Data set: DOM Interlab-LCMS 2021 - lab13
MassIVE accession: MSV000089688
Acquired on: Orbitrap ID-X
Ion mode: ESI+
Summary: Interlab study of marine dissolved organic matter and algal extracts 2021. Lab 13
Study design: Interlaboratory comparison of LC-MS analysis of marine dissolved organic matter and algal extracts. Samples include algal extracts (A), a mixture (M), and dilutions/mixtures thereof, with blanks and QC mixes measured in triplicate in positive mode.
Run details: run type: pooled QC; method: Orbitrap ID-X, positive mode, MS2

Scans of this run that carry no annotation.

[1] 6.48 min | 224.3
57.0 5
58.1 14
60.1 8
73.0 3
79.1 17
91.1 10
93.2 59
95.1 4
98.1 4
114.1 50
119.2 5
121.2 22
132.1 8
142.1 28
155.1 3
156.1 3
160.1 11
165.2 39
183.2 3
224.4 100

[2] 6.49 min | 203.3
52.4 5
54.8 5
55.1 18
56.2 6
71.1 10
71.7 6
75.1 6
76.1 12
77.5 6
77.8 7
83.2 13
85.0 13
104.0 6
121.2 99
127.8 7
133.0 6
173.5 14
177.6 6
203.3 100

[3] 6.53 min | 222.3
54.6 3
58.1 52
59.1 7
60.1 5
72.7 3
91.1 29
107.2 4
110.3 4
112.1 15
113.1 3
118.2 8
118.2 3
119.2 35
130.1 4
135.2 31
140.1 5
140.1 5
158.1 10
163.2 22
163.2 3
173.5 16
178.3 37
189.0 4
196.1 3
220.8 3
222.3 100
222.4 7
222.4 5

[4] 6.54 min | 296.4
111.2 6
128.2 14
137.2 100
143.2 4
159.1 7
160.3 9
177.1 4
205.1 9
215.1 13
233.2 23
251.2 5

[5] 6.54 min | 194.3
58.1 20
71.0 5
102.1 6
107.2 11
110.1 6
112.1 9
112.1 4
130.1 5
130.1 17
135.2 84
148.2 6
149.2 4
153.2 6
173.5 5
173.5 5
176.2 4
194.3 100

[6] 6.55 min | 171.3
52.7 3
55.1 28
72.1 73
77.4 4
83.2 17
89.2 53
107.1 3
131.1 9
145.5 3
149.1 5
171.3 100

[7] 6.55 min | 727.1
89.1 5
95.1 29
117.2 4
118.1 12
121.2 8
145.2 21
147.2 100
173.5 5
173.5 27
189.3 11
191.3 28
235.3 13
674.1 14
675.1 6
727.2 12

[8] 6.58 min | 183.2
57.0 13
58.3 6
60.0 13
73.0 15
79.1 7
81.2 7
91.0 10
95.2 16
99.1 9
110.0 6
114.1 100
115.8 7
118.8 7
119.1 75
123.2 29
131.3 7
132.1 58
132.3 6
137.2 10
142.1 15
142.1 38
151.2 9
155.1 34
160.1 19
167.8 7
173.5 25
183.3 11
183.4 16

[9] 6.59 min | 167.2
57.0 10
85.0 100
103.1 19
121.1 9
126.1 13
144.1 9

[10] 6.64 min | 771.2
95.1 28
95.1 5
117.2 5
118.1 15
121.2 8
145.2 24
147.2 100
165.2 11
166.1 5
173.5 17
173.5 51
180.4 5
189.3 14
191.3 56
191.3 6
235.3 22
263.2 5
268.9 5
292.1 6
323.5 8
328.7 6
348.0 6
438.1 6
688.8 8
705.9 6
718.1 19
719.1 9
771.2 29

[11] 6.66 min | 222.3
58.1 51
59.1 7
67.9 4
68.2 3
91.1 31
96.0 3
102.6 3
104.3 3
107.2 3
112.1 18
113.1 4
118.2 9
119.2 47
120.4 3
123.4 3
135.2 40
139.8 3
140.1 12
141.1 4
152.8 3
153.6 3
158.1 5
163.2 27
173.5 9
178.3 38
212.5 3
222.3 100
222.4 7

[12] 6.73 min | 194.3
58.1 22
89.1 5
102.1 9
107.1 4
107.2 13
110.1 4
112.1 11
112.1 5
130.1 24
135.2 100
149.2 5
194.3 99

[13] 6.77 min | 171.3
55.1 19
72.1 72
83.2 20
89.2 58
149.1 3
171.3 100

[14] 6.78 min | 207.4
55.1 7
57.1 14
85.0 100
89.1 27
103.1 19
121.1 8
126.1 23
144.1 22
167.2 9

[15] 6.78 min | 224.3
57.0 5
58.1 16
60.1 8
73.0 3
79.1 21
89.1 7
91.0 3
91.1 12
93.2 65
95.1 4
98.1 5
114.1 56
119.2 6
121.2 25
132.1 9
142.1 28
155.1 3
156.1 3
160.1 13
165.2 39
183.2 3
207.4 3
224.4 100

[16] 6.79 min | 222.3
58.1 42
59.1 6
90.8 3
91.1 30
107.2 4
112.1 17
118.2 10
119.2 40
129.7 3
135.2 27
135.6 3
136.0 3
140.1 7
140.1 12
141.1 4
158.1 6
163.2 25
163.2 4
165.0 3
166.7 3
173.5 5
178.3 33
180.4 3
222.3 100
222.4 6
222.4 3

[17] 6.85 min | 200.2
56.0 64
73.0 12
91.0 4
97.1 9
108.1 6
115.1 100
118.1 8
126.1 9
129.1 8
132.1 4
136.1 20
138.1 43
154.1 24
159.1 31
173.5 10
177.1 22
200.2 7
200.3 8
200.4 5

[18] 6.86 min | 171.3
55.1 23
72.1 87
83.2 22
89.2 60
171.3 100

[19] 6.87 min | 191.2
51.1 6
61.6 6
61.6 6
61.8 5
70.0 6
70.3 6
74.5 6
86.2 6
91.1 6
95.1 5
106.1 100
128.1 8
135.4 6
150.1 22
150.2 8
157.6 7
168.1 11
173.5 14
191.2 10
191.3 8
191.3 8

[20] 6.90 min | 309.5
59.1 100
117.2 16
173.5 12

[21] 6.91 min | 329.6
99.1 6
114.2 100
132.2 7
173.5 7
197.4 6
227.4 7
228.4 21
238.1 7
245.4 10
266.2 5
329.5 6
329.6 21

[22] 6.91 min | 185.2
57.0 6
85.0 100
103.1 20
117.1 7
118.1 12
121.1 7
121.1 7
126.1 16
144.1 13
149.2 7
162.2 4
173.5 7

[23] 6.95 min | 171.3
55.1 23
72.1 79
83.2 22
89.2 59
171.3 100

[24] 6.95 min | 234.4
56.1 6
57.1 8
58.1 7
62.9 6
69.7 6
74.1 9
88.2 8
92.4 6
99.8 5
108.1 51
109.1 8
122.2 7
127.1 5
135.2 5
152.1 28
153.1 6
170.1 8
171.4 6
173.2 6
173.5 10
186.4 56
194.1 11
234.4 100

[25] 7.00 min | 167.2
57.0 11
85.0 100
103.1 19
121.1 9
126.1 15
144.1 11

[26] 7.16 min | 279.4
57.6 18
61.1 15
64.1 16
77.8 17
85.0 20
92.0 19
96.0 17
97.7 18
124.5 18
172.1 59
173.5 36
199.1 20
202.2 36
212.2 18
216.1 69
217.2 52
219.3 43
220.3 100
234.2 23

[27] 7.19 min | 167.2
57.0 10
85.0 100
103.1 22
121.1 8
126.1 14
144.1 10

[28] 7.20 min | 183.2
57.0 25
60.0 12
62.9 4
63.8 4
73.0 16
81.2 6
91.0 6
93.3 4
95.2 6
99.1 5
99.1 7
101.1 14
105.2 5
113.9 4
114.1 100
119.1 42
122.9 4
123.2 13
132.1 15
137.2 5
142.1 16
142.1 17
151.2 5
155.1 6
160.1 4
162.0 4
173.5 9
183.4 14

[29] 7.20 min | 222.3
55.5 3
58.1 50
59.1 5
66.3 3
80.2 3
86.3 3
91.1 28
107.2 4
112.1 17
118.2 9
119.2 45
130.1 7
135.2 33
140.1 4
141.1 3
158.1 4
158.1 6
159.1 5
163.2 21
163.2 5
173.5 7
173.5 7
177.1 3
178.3 38
181.2 5
182.2 4
222.3 100
222.4 7

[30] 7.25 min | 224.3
57.0 3
58.1 13
60.1 8
73.0 4
79.1 20
91.0 3
91.1 10
93.2 69
95.1 5
114.1 45
119.2 6
121.2 26
132.1 21
142.1 14
155.1 14
156.1 4
160.1 20
165.2 42
183.2 11
201.2 3
224.4 100

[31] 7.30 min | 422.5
92.1 14
108.2 23
156.2 62
167.2 25
173.5 3
235.3 78
236.3 6
266.3 4
267.3 45
268.3 5
422.5 100

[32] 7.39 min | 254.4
58.0 5
63.7 5
74.5 5
84.2 5
85.0 63
87.1 6
89.5 4
93.5 5
103.1 15
109.4 4
119.1 5
121.1 7
125.8 5
126.1 20
128.1 5
144.1 31
162.2 6
167.2 13
173.5 22
198.3 100
254.4 47

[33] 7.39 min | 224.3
57.0 4
58.1 12
60.1 8
73.0 5
79.1 19
91.1 11
93.2 64
95.1 5
114.1 48
119.2 5
121.2 24
132.1 22
142.1 15
155.1 14
156.1 5
160.1 22
165.2 39
178.1 3
183.2 13
201.2 3
224.4 100

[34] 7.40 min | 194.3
58.1 16
71.0 4
89.1 4
102.1 9
107.1 5
107.2 15
110.1 5
112.1 10
112.1 6
112.1 6
130.1 26
135.2 91
149.2 4
173.5 7
194.3 100

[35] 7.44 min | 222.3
58.1 52
59.1 5
60.5 3
73.2 3
79.1 3
91.1 25
92.7 3
107.2 5
112.1 14
118.2 8
119.2 50
130.1 7
131.8 3
135.2 31
140.1 6
153.1 7
154.8 3
158.1 4
158.1 7
159.1 5
163.2 23
173.5 25
173.5 6
178.3 46
217.9 3
222.3 100
222.4 8
222.4 5

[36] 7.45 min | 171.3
55.1 23
72.1 84
83.2 19
89.0 4
89.2 49
149.1 4
171.3 100

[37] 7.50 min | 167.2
57.0 8
85.0 100
103.1 21
121.1 10
126.1 15
144.1 10

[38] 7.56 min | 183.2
51.4 4
53.5 4
54.4 5
57.0 21
57.7 5
60.0 10
60.2 5
61.8 5
73.0 8
79.5 4
80.3 4
83.9 4
91.0 6
95.2 6
101.1 11
101.2 5
114.1 100
119.1 50
123.2 19
132.1 10
142.1 19
142.1 22
146.9 7
155.1 7
160.1 8
173.5 8
183.4 7

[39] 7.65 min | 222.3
58.1 37
59.1 6
61.8 3
80.5 3
91.1 24
107.2 5
112.1 11
113.1 3
118.2 11
119.2 36
130.1 5
135.2 24
140.1 6
140.1 5
143.0 3
153.1 5
158.1 6
159.1 3
163.2 18
163.2 4
173.5 15
178.3 33
181.1 3
181.2 3
194.6 3
219.7 3
222.3 100
222.4 4

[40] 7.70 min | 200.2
56.0 61
57.8 4
73.0 10
77.0 5
81.2 10
91.0 9
95.2 12
97.1 9
108.1 10
114.1 8
115.1 100
118.1 11
119.5 4
126.1 7
129.1 8
136.1 24
138.1 58
147.1 4
154.1 20
159.1 33
173.5 40
177.1 18
200.2 7
200.3 7

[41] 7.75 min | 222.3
58.1 45
59.1 7
60.1 3
91.1 34
107.2 7
112.1 12
118.2 8
119.2 43
130.1 3
135.2 30
140.1 5
140.1 5
153.1 5
158.1 8
158.8 3
163.2 26
173.5 4
173.5 5
178.3 34
178.4 3
180.4 4
209.3 3
222.3 100
222.4 8
222.4 6

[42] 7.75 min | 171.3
55.1 24
72.1 81
83.2 18
89.0 4
89.2 63
146.9 3
171.3 100

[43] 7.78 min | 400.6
89.1 5
137.2 100
138.2 7
169.2 4
173.5 11
173.5 7
187.3 5
201.3 23
246.4 72
247.3 36
247.4 12
248.3 5
264.4 5

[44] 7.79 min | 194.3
58.1 25
71.0 4
71.0 4
102.1 6
107.2 12
110.1 4
112.1 12
120.2 5
130.1 5
130.1 18
135.2 92
148.2 5
153.2 7
173.5 20
176.2 6
194.3 100

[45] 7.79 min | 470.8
67.3 5
68.5 6
72.5 4
74.3 5
127.7 5
138.3 5
173.5 8
173.6 6
212.2 5
213.3 5
215.3 100
216.3 8
233.6 6
259.4 9
303.5 12
391.0 6
435.7 21
453.7 10
470.8 6

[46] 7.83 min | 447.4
173.5 12
383.3 5
386.3 6
411.3 100
412.3 16
429.3 51
430.3 9
447.4 17

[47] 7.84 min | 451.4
146.9 5
173.5 6
387.3 6
390.3 6
415.3 100
416.3 16
433.3 50
434.3 11
451.4 17

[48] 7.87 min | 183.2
57.0 15
60.0 9
67.6 4
73.0 12
79.3 5
80.1 4
87.2 4
91.0 6
95.2 6
98.1 4
99.8 4
101.1 14
105.2 6
114.1 100
119.1 40
123.2 13
123.6 4
132.1 18
142.1 16
142.1 26
155.1 6
160.1 7
173.5 14
183.4 7

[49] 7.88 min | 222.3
55.0 3
57.0 3
57.5 3
58.1 46
82.9 3
91.1 23
107.2 3
112.1 15
113.1 6
118.2 12
119.2 42
130.1 4
130.4 3
135.2 31
140.1 13
141.1 3
146.8 4
146.8 5
146.9 3
158.1 3
163.2 20
173.5 5
174.8 3
178.3 41
183.2 4
187.2 3
222.3 100
222.4 6

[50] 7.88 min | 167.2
57.0 9
85.0 100
103.1 20
121.1 10
126.1 19
144.1 12

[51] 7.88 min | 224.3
57.0 7
58.1 14
60.1 8
73.0 4
79.1 17
91.0 3
91.1 11
93.2 62
95.1 4
98.1 5
114.1 64
119.2 6
121.2 26
132.1 10
142.1 34
155.1 5
156.1 3
160.1 11
165.2 41
178.1 3
183.2 4
201.2 4
224.3 100
